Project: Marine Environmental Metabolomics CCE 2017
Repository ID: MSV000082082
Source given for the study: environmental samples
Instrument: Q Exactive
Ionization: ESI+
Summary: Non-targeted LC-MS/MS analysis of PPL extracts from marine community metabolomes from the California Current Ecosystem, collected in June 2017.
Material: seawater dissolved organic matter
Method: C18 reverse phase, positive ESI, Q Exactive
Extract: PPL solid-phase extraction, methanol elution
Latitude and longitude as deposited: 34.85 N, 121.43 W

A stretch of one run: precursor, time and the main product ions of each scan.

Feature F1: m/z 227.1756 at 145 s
peak_list <- data.frame(productMz = c(227.1757, 209.1651, 96.0808, 114.0915, 113.1074, 167.0706, 79.0546, 136.0758, 181.0862, 163.0752, 178.0976, 124.0756, 135.0804, 121.0647, 209.1308, 209.0803, 93.0699, 139.0756, 168.1018, 86.0965, 109.0647, 107.0857),
  rel = c(100, 22, 19, 14, 3, 3, 2, 2, 2, 2, 2, 2, 1, 1, 1, 1, 1, 1, 1, 1, 1, 1))

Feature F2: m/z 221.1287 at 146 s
peak_list <- data.frame(productMz = c(221.1287, 203.1183, 177.1025, 203.0825, 175.1239, 193.0623, 175.0733, 193.1343, 164.0942, 177.1382, 193.0976, 163.0866, 175.0870, 138.0787, 203.0444, 161.0961, 147.0801, 175.1111, 176.1066, 105.0703, 119.0857, 204.1016),
  rel = c(100, 17, 3, 3, 2, 2, 2, 2, 2, 2, 2, 2, 2, 2, 1, 1, 1, 1, 1, 1, 1, 1))

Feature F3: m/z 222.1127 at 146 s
peak_list <- data.frame(productMz = c(222.1128, 204.1021, 176.1071, 147.0681, 161.0836, 204.0659, 178.1228, 148.0757, 194.1176, 204.1394, 135.0443, 178.1592, 194.0813, 176.0713),
  rel = c(100, 60, 45, 8, 5, 4, 4, 3, 3, 3, 2, 2, 2, 2))

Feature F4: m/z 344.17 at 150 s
peak_list <- data.frame(productMz = c(326.1598, 280.1538, 202.1226, 262.1435, 203.1067, 175.1118, 308.1499, 95.0856, 294.1331, 248.1277, 326.1239, 193.1226, 206.1178, 309.0960, 102.0550, 230.1181, 326.0876, 235.1330, 123.0807, 126.0550, 166.0864, 327.1075),
  rel = c(100, 41, 38, 36, 35, 32, 22, 16, 15, 14, 12, 11, 10, 9, 9, 9, 8, 8, 8, 8, 8, 7))

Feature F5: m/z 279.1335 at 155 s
peak_list <- data.frame(productMz = c(279.1348, 261.1232, 233.1297, 163.0867, 247.1080, 261.0872, 217.1341, 262.1077, 216.1023, 234.1122, 235.1447, 243.1126, 217.0975, 229.0975, 261.1615, 110.0603, 149.0237, 215.1187, 187.0755, 173.0963, 233.0814, 131.0861),
  rel = c(100, 21, 10, 10, 7, 6, 5, 4, 3, 3, 2, 2, 2, 2, 2, 2, 2, 2, 2, 2, 2, 2))

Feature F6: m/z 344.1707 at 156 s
peak_list <- data.frame(productMz = c(326.1600, 280.1541, 202.1228, 262.1436, 175.1119, 203.1069, 308.1484, 95.0856, 294.1334, 248.1279, 230.1177, 206.1176, 193.1229, 220.1333, 166.0862, 133.1014, 102.0551, 212.0561, 235.1329, 174.1281, 234.1489, 126.0549),
  rel = c(100, 36, 35, 32, 29, 28, 21, 19, 18, 12, 12, 10, 9, 8, 7, 6, 6, 6, 6, 6, 6, 6))

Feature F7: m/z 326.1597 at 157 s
peak_list <- data.frame(productMz = c(326.1601, 88.0394, 280.1544, 95.0856, 186.0764, 308.1133, 308.1498, 203.1068, 175.1118, 126.0551, 280.1191, 290.1031, 294.1348, 140.0707, 262.1079, 94.0652, 234.1131, 216.1382, 202.1224, 123.0808, 262.1438, 141.0909),
  rel = c(100, 31, 16, 11, 10, 8, 7, 7, 6, 4, 4, 4, 3, 3, 3, 3, 3, 3, 3, 3, 3, 3))

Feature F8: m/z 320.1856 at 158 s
peak_list <- data.frame(productMz = c(320.1861, 230.1543, 258.1490, 302.1429, 246.1481, 276.1608, 176.1434, 302.1080, 303.1345, 202.1592, 302.1758, 274.1080, 202.1230, 256.1346, 146.0449, 284.1299, 214.0865, 240.1394, 274.1460, 285.0940, 214.1238, 303.0997),
  rel = c(100, 15, 9, 4, 3, 3, 2, 2, 2, 2, 2, 2, 2, 1, 1, 1, 1, 1, 1, 1, 1, 1))

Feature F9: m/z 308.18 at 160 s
peak_list <- data.frame(productMz = c(290.1042, 290.1411, 291.1329, 262.1090, 290.1756, 246.1129, 272.0927, 280.1190, 262.1808, 244.0977, 216.1028, 230.0820, 263.1406, 84.0810, 202.0861, 188.1060, 218.1174, 220.0980, 174.0914, 290.0678, 234.1119),
  rel = c(100, 66, 46, 44, 39, 27, 27, 25, 25, 21, 21, 20, 18, 18, 15, 15, 11, 11, 10, 10, 9))

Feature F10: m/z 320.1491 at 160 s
peak_list <- data.frame(productMz = c(320.1502, 230.1543, 258.1493, 302.1421, 276.1602, 202.1230, 246.1486, 302.1023, 303.1343, 274.1095, 302.1774, 202.1591, 240.1388, 206.1173, 256.1328, 230.1185, 96.0806, 292.1189, 110.0602, 303.1023, 248.1275, 284.1650),
  rel = c(100, 34, 15, 6, 6, 5, 4, 4, 3, 3, 2, 2, 2, 2, 2, 2, 2, 2, 2, 1, 1, 1))

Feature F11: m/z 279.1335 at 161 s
peak_list <- data.frame(productMz = c(279.1353, 163.0868, 261.1234, 217.1338, 261.0868, 233.1325, 235.1446, 262.1076, 247.1082, 122.0714, 234.1114, 219.1134, 216.1024, 124.0760, 261.1598, 173.0966, 218.1176, 119.0854, 262.1441, 149.0235, 187.0754, 205.0854),
  rel = c(100, 29, 22, 7, 4, 3, 3, 3, 3, 2, 2, 2, 2, 2, 2, 2, 2, 2, 2, 2, 2, 1))

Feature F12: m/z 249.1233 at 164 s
peak_list <- data.frame(productMz = c(231.1132, 249.1238, 203.1198, 161.0794, 216.0899, 232.0970, 178.1059, 160.0758, 188.0934),
  rel = c(100, 79, 8, 6, 6, 6, 5, 4, 3))

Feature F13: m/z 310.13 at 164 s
peak_list <- data.frame(productMz = c(310.1293, 292.1187, 173.0963, 124.1123, 246.1122, 292.0818, 264.1237, 201.0908, 274.1056, 246.0766, 159.0803, 219.1006, 292.1915, 200.1070, 177.0902, 218.1172, 145.1014, 293.1144, 274.0687, 264.0869, 292.1574, 250.1084),
  rel = c(100, 47, 29, 29, 28, 24, 19, 18, 17, 16, 14, 13, 12, 11, 11, 10, 10, 10, 10, 9, 9, 9))

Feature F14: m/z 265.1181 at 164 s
peak_list <- data.frame(productMz = c(265.1189, 247.1079, 229.0976, 221.1288, 248.0919, 247.1442, 219.1164, 203.1187, 248.1279, 86.0965, 220.0977, 192.1027, 230.0820, 201.1024, 176.1073, 177.0909, 220.1340, 133.1012, 233.0940, 229.1340, 173.0965, 119.0858),
  rel = c(100, 59, 33, 26, 17, 15, 6, 5, 4, 3, 3, 3, 3, 2, 2, 2, 2, 2, 2, 2, 2, 2))

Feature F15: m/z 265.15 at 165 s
peak_list <- data.frame(productMz = c(247.1080, 229.0977, 221.1289, 247.1443, 248.0917, 219.1158, 203.1188, 248.1292, 220.0965, 86.0965, 192.1035, 201.1058, 247.0688, 176.1073, 230.0811, 162.0915, 204.1021, 159.0807, 174.0915),
  rel = c(100, 46, 42, 22, 21, 11, 10, 7, 6, 5, 4, 4, 4, 4, 4, 3, 3, 3, 3))

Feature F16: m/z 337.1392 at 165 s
peak_list <- data.frame(productMz = c(337.1391, 319.1283, 291.1338, 319.0883, 301.1148, 273.1182, 319.1647, 320.1136, 277.1175, 157.1019, 274.1062, 185.0963, 275.1384, 293.1472, 245.1186, 305.1123, 173.0964, 203.1069, 189.0912, 292.1185, 124.0759, 291.0898),
  rel = c(100, 38, 14, 9, 8, 8, 7, 7, 6, 6, 6, 5, 5, 5, 5, 5, 5, 4, 4, 4, 4, 4))

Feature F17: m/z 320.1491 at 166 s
peak_list <- data.frame(productMz = c(320.1500, 230.1542, 258.1490, 276.1591, 202.1230, 246.1485, 240.1383, 302.1425, 302.1094, 230.1175, 96.0808, 302.1771, 202.1586, 274.1102, 248.1279, 256.1339, 303.1349),
  rel = c(100, 50, 19, 10, 6, 6, 5, 5, 4, 3, 3, 3, 2, 2, 2, 2, 2))

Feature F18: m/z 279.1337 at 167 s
peak_list <- data.frame(productMz = c(279.1362, 261.1235, 143.1181, 262.1074, 261.0870, 199.1810, 261.1592, 233.1288, 216.1031, 235.1419, 122.0715, 124.0756, 84.0808, 217.1349, 187.0751, 165.1138, 114.0914, 122.0603, 145.1013, 234.1133, 243.1124, 247.1082),
  rel = c(100, 28, 9, 6, 5, 5, 4, 4, 4, 4, 3, 3, 3, 3, 3, 3, 3, 3, 3, 2, 2, 2))

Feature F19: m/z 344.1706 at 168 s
peak_list <- data.frame(productMz = c(326.1598, 175.1119, 203.1068, 294.1335, 95.0857, 280.1542, 193.1225, 248.1280, 202.1227, 165.0912, 230.1183, 155.1068, 133.1013, 119.0854, 309.0964, 326.1246, 266.1385, 235.1330, 147.0806, 105.0698, 147.1172, 327.1072),
  rel = c(100, 39, 39, 23, 21, 17, 15, 14, 14, 8, 8, 7, 7, 7, 7, 7, 7, 5, 5, 5, 5, 5))

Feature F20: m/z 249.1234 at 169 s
peak_list <- data.frame(productMz = c(231.1131, 249.1236, 216.0897, 203.1187, 188.0942),
  rel = c(100, 59, 7, 7, 4))

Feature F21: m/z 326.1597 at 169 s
peak_list <- data.frame(productMz = c(326.1602, 88.0395, 203.1068, 175.1119, 95.0856, 308.1133, 308.1494, 280.1543, 266.1388, 248.1282, 202.1229, 294.1334, 193.1228, 280.1185, 290.1026, 186.0761, 165.0914, 262.1064, 126.0552, 230.1180, 220.1328, 80.0498),
  rel = c(100, 53, 17, 15, 13, 13, 11, 10, 10, 8, 7, 7, 7, 6, 5, 5, 5, 5, 5, 4, 4, 3))

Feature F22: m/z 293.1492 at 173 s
peak_list <- data.frame(productMz = c(293.1502, 275.1391, 231.1496, 275.1024, 247.1452, 206.1192, 205.0986, 249.1604, 247.1069, 248.1278, 261.1251, 203.1549, 276.1240, 159.0811, 145.1015, 258.1123, 249.1234, 201.0910, 173.0961, 257.1262, 231.1130, 230.1180),
  rel = c(100, 22, 8, 6, 6, 5, 5, 4, 2, 2, 2, 2, 2, 1, 1, 1, 1, 1, 1, 1, 1, 1))

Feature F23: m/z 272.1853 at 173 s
peak_list <- data.frame(productMz = c(272.1863, 254.1752, 236.1647, 128.1071, 226.1803, 81.0701, 93.0700, 95.0856, 208.1702, 79.0546, 105.0701, 84.0809, 91.0543, 210.1854, 107.0858, 119.0857, 131.0855, 173.1319, 254.1034, 142.1227, 208.0965, 121.1014),
  rel = c(100, 18, 12, 12, 2, 2, 2, 2, 2, 2, 2, 2, 2, 1, 1, 1, 1, 1, 1, 1, 1, 1))

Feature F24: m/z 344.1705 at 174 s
peak_list <- data.frame(productMz = c(326.1599, 175.1121, 203.1067, 294.1334, 95.0856, 280.1542, 193.1224, 248.1279, 119.0860, 308.1128, 202.1223, 326.1240, 309.0968, 230.1182, 133.1012, 162.0769, 327.1055, 165.0911, 280.1198, 263.0912, 281.1025, 147.0812),
  rel = c(100, 36, 35, 28, 25, 22, 17, 15, 14, 13, 13, 12, 12, 10, 10, 9, 9, 8, 8, 8, 8, 7))

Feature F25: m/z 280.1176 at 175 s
peak_list <- data.frame(productMz = c(280.1182, 248.0918, 262.1077, 216.1021, 244.0966, 234.1118, 216.0667, 262.1463, 262.0717, 189.0780, 202.0859, 174.0907, 188.0714, 220.0964, 262.1805, 234.1502, 234.0773, 252.1243, 263.1402, 165.1026, 218.1182, 160.0765),
  rel = c(100, 73, 32, 24, 16, 11, 8, 8, 8, 8, 7, 6, 5, 5, 4, 4, 4, 4, 4, 3, 3, 3))

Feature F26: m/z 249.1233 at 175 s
peak_list <- data.frame(productMz = c(231.1131, 249.1238, 203.1192, 216.0897),
  rel = c(100, 67, 7, 7))

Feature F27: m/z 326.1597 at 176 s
peak_list <- data.frame(productMz = c(326.1607, 88.0395, 203.1068, 308.1497, 308.1137, 266.1392, 95.0856, 175.1120, 248.1284, 202.1229, 186.0763, 220.1337, 180.0883, 230.1178, 80.0498, 262.1090, 280.1563, 193.1223, 280.1159, 126.0551, 221.1168, 141.0913),
  rel = c(100, 94, 19, 17, 15, 15, 12, 12, 11, 10, 9, 8, 8, 7, 6, 6, 6, 5, 5, 5, 5, 4))

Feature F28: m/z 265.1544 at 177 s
peak_list <- data.frame(productMz = c(265.1552, 120.0809, 247.1442, 247.1082, 219.1507, 219.1138, 248.1283, 220.0977, 229.1366, 203.1192, 174.0917, 248.0913, 221.1284, 220.1328, 159.0807, 233.1288, 201.0909, 176.1073, 131.0856, 202.1231, 202.0866, 237.1232),
  rel = c(100, 55, 35, 16, 10, 5, 5, 4, 4, 4, 3, 3, 3, 3, 3, 2, 2, 2, 2, 2, 2, 2))

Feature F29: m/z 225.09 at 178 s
peak_list <- data.frame(productMz = c(225.0876, 207.0769, 161.0712, 179.0820, 163.0327, 207.1132, 181.0765, 133.0760, 180.0896, 189.0662, 147.0556, 179.1191),
  rel = c(100, 54, 18, 18, 10, 8, 8, 6, 5, 3, 3, 2))

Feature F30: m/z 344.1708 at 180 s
peak_list <- data.frame(productMz = c(326.1600, 280.1543, 202.1229, 262.1438, 203.1070, 266.1389, 248.1284, 175.1122, 344.1696, 308.1494, 214.1076, 230.1181, 294.1336, 220.1335, 95.0856, 206.1181, 119.0858, 276.1233, 162.0767, 235.1328, 147.0807, 174.1279),
  rel = c(100, 45, 30, 22, 19, 19, 18, 16, 16, 13, 12, 11, 11, 11, 10, 8, 7, 7, 7, 5, 5, 5))

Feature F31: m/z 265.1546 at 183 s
peak_list <- data.frame(productMz = c(265.1552, 247.1445, 219.1502, 247.1121, 248.0906, 220.0966, 219.1144, 173.0966, 221.1296, 204.1029, 201.0889, 159.0817, 177.1033, 248.1288, 162.0919),
  rel = c(100, 58, 16, 9, 3, 3, 2, 2, 2, 2, 2, 2, 2, 2, 2))

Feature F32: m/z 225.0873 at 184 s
peak_list <- data.frame(productMz = c(225.0876, 207.0772, 161.0712, 179.0821, 164.0710, 207.1137, 124.0760, 180.0886, 133.0761, 181.0763, 208.0610, 154.1595, 189.0662, 180.1023, 208.0968, 147.0553, 165.0914, 119.0857, 161.0963, 136.0759, 138.0917, 123.0807),
  rel = c(100, 31, 15, 14, 10, 7, 4, 3, 3, 3, 2, 2, 2, 2, 2, 2, 2, 2, 1, 1, 1, 1))

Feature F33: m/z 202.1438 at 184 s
peak_list <- data.frame(productMz = c(202.1439, 121.1013, 166.1229, 184.1334, 149.0963, 81.0701, 148.1122, 93.0700, 123.1169, 167.1069, 95.0856, 131.0857, 107.0856, 137.0963, 109.1013, 125.0598, 79.0545, 139.1119, 121.0649, 174.0915, 87.0442, 86.0966),
  rel = c(100, 92, 59, 56, 56, 47, 41, 38, 33, 32, 23, 19, 17, 16, 15, 15, 14, 12, 11, 10, 9, 8))

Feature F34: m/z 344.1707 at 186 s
peak_list <- data.frame(productMz = c(326.1600, 280.1543, 202.1228, 262.1439, 203.1068, 266.1386, 308.1486, 248.1283, 175.1121, 214.1075, 220.1335, 230.1179, 206.1178, 276.1230, 235.1333, 80.0497, 174.1280, 166.0865, 95.0856, 140.0705, 294.1334, 207.1383),
  rel = c(100, 40, 29, 23, 19, 17, 16, 16, 15, 14, 10, 8, 8, 6, 6, 6, 4, 4, 4, 4, 4, 4))

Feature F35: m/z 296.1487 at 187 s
peak_list <- data.frame(productMz = c(296.1493, 250.1440, 165.0913, 149.0963, 208.1334, 192.1021, 238.1077, 191.1068, 278.1028, 132.0809, 178.0861, 160.0758, 254.1391, 105.0699, 190.1223, 278.1393, 223.1332, 232.1337, 250.1073, 133.0648, 176.1070, 107.0857),
  rel = c(100, 27, 16, 14, 10, 10, 9, 9, 5, 4, 4, 4, 4, 4, 4, 3, 3, 3, 3, 3, 3, 2))

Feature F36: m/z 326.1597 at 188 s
peak_list <- data.frame(productMz = c(326.1606, 88.0395, 280.1547, 186.0765, 308.1499, 95.0857, 308.1133, 203.1069, 126.0552, 266.1393, 290.1034, 140.0708, 280.1191, 262.1067, 175.1119, 141.0911, 94.0651, 234.1131, 202.1228, 248.1280, 262.1439, 216.1382),
  rel = c(100, 57, 17, 10, 10, 10, 8, 6, 5, 4, 4, 4, 4, 4, 4, 3, 3, 3, 3, 3, 3, 3))

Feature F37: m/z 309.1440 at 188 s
peak_list <- data.frame(productMz = c(309.1444, 291.1329, 265.1541, 247.1453, 291.0963, 180.1022, 263.1374, 292.1185, 230.1181, 245.1277, 248.1289, 246.1125, 263.1004, 264.1234, 217.0848, 189.0906, 273.1187, 161.0956, 203.1054, 218.1186, 291.1703, 138.0913),
  rel = c(100, 42, 17, 16, 15, 14, 13, 10, 8, 8, 8, 8, 8, 7, 7, 7, 7, 6, 6, 6, 6, 5))

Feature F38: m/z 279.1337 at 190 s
peak_list <- data.frame(productMz = c(147.0919, 279.1341, 247.1080, 261.1236, 203.1183, 233.1314, 262.1075, 234.1129),
  rel = c(100, 36, 15, 9, 6, 4, 4, 3))

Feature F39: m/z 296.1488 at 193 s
peak_list <- data.frame(productMz = c(296.1494, 250.1439, 165.0912, 149.0963, 192.1021, 208.1334, 238.1076, 191.1069, 132.0810, 178.0864, 160.0759, 254.1388, 105.0700, 190.1229, 223.1333, 232.1333, 224.0921, 250.1069, 133.0648, 107.0856, 222.1127, 278.1396),
  rel = c(100, 27, 15, 14, 10, 9, 9, 9, 5, 5, 4, 4, 4, 4, 3, 3, 3, 3, 2, 2, 2, 2))

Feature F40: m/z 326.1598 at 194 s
peak_list <- data.frame(productMz = c(326.1605, 88.0395, 203.1069, 175.1120, 308.1497, 280.1547, 95.0856, 202.1228, 266.1388, 248.1283, 80.0497, 186.0763, 308.1136, 230.1180, 220.1337, 126.0551, 179.1068, 193.1226, 141.0912, 119.0855, 262.1446, 221.1178),
  rel = c(100, 88, 26, 18, 17, 13, 11, 10, 10, 8, 7, 7, 6, 6, 5, 5, 5, 5, 4, 4, 4, 4))

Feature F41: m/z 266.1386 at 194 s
peak_list <- data.frame(productMz = c(266.1393, 248.1286, 202.1228, 220.1331, 248.0922, 152.0710, 80.0498, 95.0857, 230.1176, 220.0979, 192.1019, 174.1277, 191.1073, 126.0551, 119.0856, 167.0944, 108.0811, 145.1012, 206.1177, 106.0650, 133.1015, 160.0759),
  rel = c(100, 39, 25, 23, 14, 13, 12, 12, 10, 9, 9, 7, 7, 7, 7, 6, 6, 6, 5, 5, 5, 5))

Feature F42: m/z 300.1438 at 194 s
peak_list <- data.frame(productMz = c(236.1284, 218.1180, 254.1390, 282.1334, 300.1429, 190.1228, 264.1230, 208.1334, 173.0964, 109.1014, 201.0912, 145.1013, 208.0976, 147.1171, 191.1069, 200.1072, 159.0808, 135.0805, 107.0856, 176.1074, 219.1022, 186.0766),
  rel = c(100, 23, 20, 19, 17, 14, 13, 12, 11, 8, 8, 6, 6, 6, 5, 5, 5, 5, 5, 5, 4, 4))

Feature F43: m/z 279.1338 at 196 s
peak_list <- data.frame(productMz = c(147.0919, 279.1343, 247.1081, 203.1183, 261.1233, 247.0716, 234.1132, 235.1093, 233.1285, 176.0949, 262.1068, 124.0760, 216.1019, 188.1087, 261.1610, 187.1117, 229.0972),
  rel = c(100, 66, 33, 16, 16, 14, 6, 5, 5, 5, 4, 4, 4, 4, 3, 3, 3))

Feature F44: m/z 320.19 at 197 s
peak_list <- data.frame(productMz = c(320.1862, 176.1436, 302.1408, 302.1757, 302.1055, 220.1337, 274.1452, 274.1121, 275.1397, 303.1369, 285.0980, 190.1599, 256.1007),
  rel = c(100, 9, 3, 2, 2, 2, 2, 1, 1, 1, 1, 1, 1))

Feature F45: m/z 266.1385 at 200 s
peak_list <- data.frame(productMz = c(266.1385, 220.1336, 80.0497, 133.1013, 193.1227, 95.0856, 202.1227, 248.1281, 191.1069, 126.0551, 152.0708, 119.0857, 174.1279, 145.1014, 175.1121, 94.0652, 147.1169, 157.1014, 177.0914, 163.0755, 146.0964, 131.0857),
  rel = c(100, 33, 26, 24, 24, 23, 15, 15, 15, 14, 13, 12, 11, 10, 8, 6, 5, 5, 5, 5, 5, 5))

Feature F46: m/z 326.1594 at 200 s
peak_list <- data.frame(productMz = c(326.1600, 280.1543, 203.1068, 308.1490, 88.0395, 212.0919, 175.1120, 262.1439, 95.0856, 166.0865, 140.0708, 234.1492, 216.1387, 94.0652, 186.0763, 126.0551, 179.1069, 207.1385, 119.0857, 244.1333, 235.1334, 202.1227),
  rel = c(100, 88, 21, 20, 17, 16, 14, 13, 11, 10, 9, 8, 8, 8, 7, 5, 5, 4, 4, 4, 4, 4))

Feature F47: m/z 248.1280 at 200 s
peak_list <- data.frame(productMz = c(248.1286, 161.0964, 202.1229, 230.1175, 220.1334, 174.1280, 230.1541, 88.0396, 160.1123, 173.0965, 175.1120, 160.0760, 147.1172, 188.1074, 185.0965, 206.0816, 230.0822, 202.0865, 119.0858, 176.1077, 159.1176, 143.0856),
  rel = c(100, 18, 16, 9, 4, 3, 3, 3, 3, 3, 2, 2, 2, 2, 2, 2, 2, 2, 2, 2, 2, 2))

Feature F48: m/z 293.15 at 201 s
peak_list <- data.frame(productMz = c(293.1503, 275.1389, 276.1231, 275.1039, 258.1132, 233.1299, 138.0917, 247.1462, 150.0913, 261.1239, 229.1358, 138.0553, 231.1500, 136.0756, 249.1236, 203.1207, 230.1177, 162.0917, 234.1127, 248.1286, 124.0761, 247.1069),
  rel = c(100, 44, 9, 8, 7, 6, 5, 5, 5, 5, 5, 4, 4, 3, 3, 3, 3, 3, 3, 3, 3, 2))

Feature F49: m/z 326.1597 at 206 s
peak_list <- data.frame(productMz = c(326.1598, 280.1541, 88.0394, 95.0856, 140.0707, 94.0652, 234.1490, 308.1487, 216.1386, 186.0763, 262.1436, 126.0550, 166.0864, 212.0920, 203.1068, 191.1068, 175.1118, 102.0550, 119.0856),
  rel = c(100, 97, 22, 12, 10, 9, 8, 8, 7, 6, 6, 5, 4, 4, 4, 3, 3, 3, 3))

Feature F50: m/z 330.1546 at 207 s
peak_list <- data.frame(productMz = c(164.0556, 93.0700, 100.0394, 121.1014, 146.0450, 118.0500, 75.0444, 111.0806, 82.0289, 149.0965, 91.0542, 295.1171),
  rel = c(100, 59, 45, 43, 28, 13, 11, 10, 5, 4, 4, 3))

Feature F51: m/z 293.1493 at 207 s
peak_list <- data.frame(productMz = c(293.1501, 275.1388, 248.1285, 247.1441, 261.1234, 275.1019, 276.1233, 249.1603, 175.0994, 173.0963, 233.1313, 187.1120, 257.1267, 124.0760, 187.0747, 247.0979, 201.0898, 159.0805, 230.1174, 159.1174, 231.1521, 229.0875),
  rel = c(100, 24, 13, 10, 7, 7, 7, 5, 4, 4, 4, 3, 3, 3, 3, 3, 3, 3, 3, 3, 3, 3))

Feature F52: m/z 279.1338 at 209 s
peak_list <- data.frame(productMz = c(279.1341, 261.1234, 163.0870, 247.1077, 154.1591, 234.1127, 262.1071, 261.1596, 173.0962, 215.1055, 145.1016, 229.0983, 233.1299, 216.1022, 261.0859, 233.1189, 187.1114, 159.0807, 233.0813, 124.0758, 243.1120, 119.0856),
  rel = c(100, 35, 22, 13, 10, 10, 7, 6, 6, 5, 5, 5, 5, 5, 5, 5, 4, 4, 4, 4, 4, 3))

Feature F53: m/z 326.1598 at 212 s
peak_list <- data.frame(productMz = c(326.1599, 266.1386, 88.0394, 280.1542, 220.1335, 248.1282, 202.1227, 161.0963, 80.0497, 95.0856, 126.0550, 102.0550, 191.1068, 152.0708, 308.1484, 230.1177, 262.1438, 193.1226, 203.1068, 212.0916, 157.1014, 119.0856),
  rel = c(100, 61, 37, 19, 19, 15, 15, 14, 13, 12, 12, 12, 10, 10, 9, 7, 7, 6, 6, 6, 5, 5))

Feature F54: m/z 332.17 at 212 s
peak_list <- data.frame(productMz = c(250.1440, 314.1591, 268.1544, 236.1287, 296.1487, 218.1180, 190.1231, 173.0961, 201.0910, 297.0968, 269.1017, 251.0919, 159.0808, 264.1217, 297.1326, 145.1017, 233.1180, 278.1397, 279.1221, 208.0973, 109.1012, 279.0861),
  rel = c(100, 55, 32, 23, 21, 21, 21, 14, 13, 13, 10, 9, 8, 8, 8, 8, 7, 7, 7, 7, 6, 6))

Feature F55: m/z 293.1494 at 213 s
peak_list <- data.frame(productMz = c(293.1501, 275.1387, 248.1283, 261.1229, 190.0867, 275.1007, 134.0801, 247.1439, 276.1231, 84.0810, 201.1240, 247.0983, 152.0706, 201.0895, 173.0965, 204.1386, 124.0760, 204.1024, 230.1181, 159.1168, 220.0979, 187.1113),
  rel = c(100, 25, 13, 11, 9, 8, 7, 7, 6, 5, 5, 5, 4, 4, 4, 4, 4, 4, 3, 3, 3, 3))

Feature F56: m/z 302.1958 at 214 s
peak_list <- data.frame(productMz = c(148.0606, 81.0701, 137.1327, 95.0857, 130.0501, 84.0446, 102.0551, 284.1879, 206.1178, 160.1119, 79.0545),
  rel = c(100, 97, 52, 43, 31, 16, 14, 6, 5, 4, 4))

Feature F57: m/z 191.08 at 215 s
peak_list <- data.frame(productMz = c(173.0715, 173.0905, 147.0554, 145.1013, 146.0802, 131.0858, 167.9771),
  rel = c(100, 58, 24, 7, 5, 4, 3))

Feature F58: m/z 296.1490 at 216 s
peak_list <- data.frame(productMz = c(224.0922, 178.0865, 296.1497, 94.0652, 164.0708, 206.0815, 132.0809, 121.0649),
  rel = c(100, 64, 21, 17, 9, 6, 5, 3))

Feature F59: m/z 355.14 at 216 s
peak_list <- data.frame(productMz = c(337.1343, 273.1124, 319.1197, 291.1232, 245.1171, 355.1419, 338.1309, 217.0861, 309.1364, 231.1009, 227.1072, 173.0964, 189.0911, 337.0894, 301.1074, 203.1065, 161.0965, 175.0764, 291.0870, 217.1217, 309.0981, 201.0914),
  rel = c(100, 88, 88, 84, 78, 70, 62, 49, 48, 47, 47, 42, 42, 41, 39, 38, 38, 37, 37, 35, 34, 33))

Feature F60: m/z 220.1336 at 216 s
peak_list <- data.frame(productMz = c(160.1124, 220.1337, 117.0701, 143.0857, 202.1227, 188.1073),
  rel = c(100, 84, 10, 5, 4, 3))
